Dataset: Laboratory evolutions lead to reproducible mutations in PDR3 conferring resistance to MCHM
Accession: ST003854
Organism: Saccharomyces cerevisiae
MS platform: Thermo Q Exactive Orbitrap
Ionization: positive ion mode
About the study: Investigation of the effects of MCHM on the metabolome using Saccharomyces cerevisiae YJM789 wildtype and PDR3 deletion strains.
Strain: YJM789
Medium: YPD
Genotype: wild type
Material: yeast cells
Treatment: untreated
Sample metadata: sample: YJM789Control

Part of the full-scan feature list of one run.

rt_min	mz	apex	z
1.71	331.198	1.6e6	-
1.71	149.993	1.4e6	-
1.71	280.130	1.1e6	-
1.71	90.044	8.1e5	-
1.71	273.075	6.6e5	-
1.71	381.154	6.5e5	-
1.71	229.119	6.3e5	-
1.71	318.130	6.0e5	-
1.71	331.177	4.9e5	-
1.71	302.171	4.3e5	-
1.71	158.913	3.3e5	-
1.71	316.187	3.0e5	-
1.71	61.042	2.7e5	-
1.71	195.123	2.6e5	-
1.71	364.342	2.4e5	-
1.71	158.118	1.7e5	-
1.71	547.399	1.4e5	-
1.71	319.284	1.4e5	-
1.71	328.139	1.4e5	-
1.72	332.182	1.0e6	-
1.72	237.135	8.5e5	-
1.72	106.951	7.8e5	-
1.72	326.133	7.6e5	-
1.72	175.046	5.7e5	-
1.72	135.022	3.2e5	-
1.72	180.895	3.1e5	-
1.72	348.114	3.0e5	-
1.72	258.900	2.1e5	-
1.72	84.067	1.2e5	-
1.74	365.180	2.3e6	-
1.74	242.926	1.7e6	-
1.74	276.171	1.5e6	-
1.74	268.127	1.5e6	-
1.74	387.162	1.2e6	-
1.74	64.019	9.6e5	-
1.74	290.109	7.8e5	-
1.74	405.969	7.3e5	-
1.74	291.093	6.2e5	-
1.74	174.938	4.9e5	-
1.74	105.039	4.7e5	-
1.74	261.131	4.4e5	-
1.74	358.096	4.0e5	-
1.74	64.009	3.8e5	-
1.74	273.167	3.7e5	-
1.74	369.298	3.7e5	-
1.74	215.093	3.6e5	-
1.74	199.991	3.0e5	-
1.74	176.066	2.6e5	-
1.75	362.927	2.3e6	-
1.75	276.143	2.1e6	-
1.75	164.921	1.7e6	-
1.75	255.158	1.5e6	-
1.75	430.914	1.2e6	-
1.75	183.965	1.2e6	-
1.75	64.018	1.2e6	-
1.75	242.161	1.2e6	-
1.75	371.240	1.2e6	-
1.75	217.105	8.4e5	-
1.75	232.908	8.0e5	-
1.75	65.014	6.3e5	-
1.75	106.040	5.5e5	-
1.75	300.896	5.5e5	-
1.75	195.113	5.2e5	-
1.75	247.140	4.5e5	-
1.75	64.019	3.8e5	-
1.75	173.079	3.2e5	-
1.75	283.152	1.8e5	-
1.75	205.947	1.8e5	-
1.75	80.949	1.8e5	-
1.75	64.031	1.5e5	-
1.75	141.959	1.1e5	-
1.76	290.171	1.4e6	-
1.76	339.164	1.3e6	-
1.76	331.112	1.2e6	-
1.76	283.129	1.1e6	-
1.76	341.267	1.0e6	-
1.76	294.155	7.9e5	-
1.76	340.148	7.1e5	-
1.76	338.135	4.6e5	-
1.76	312.153	4.0e5	-
1.76	249.082	4.0e5	-
1.76	142.948	2.6e5	-
1.76	313.053	2.5e5	-
1.76	378.133	1.8e5	-
1.76	289.154	1.7e5	-
1.76	413.323	1.7e5	-
1.76	83.022	1.0e5	-
1.78	120.004	1.9e6	-
1.78	140.068	1.4e6	-
1.78	198.088	1.3e6	-
1.78	203.114	1.0e6	-
1.78	144.066	9.2e5	-
1.78	329.182	8.3e5	-
1.78	341.182	8.3e5	-
1.78	282.143	6.7e5	-
1.78	277.077	3.9e5	-
1.78	281.135	2.0e5	-
1.79	214.006	1.9e6	-
1.79	56.050	1.8e6	-
1.79	259.129	1.8e6	-
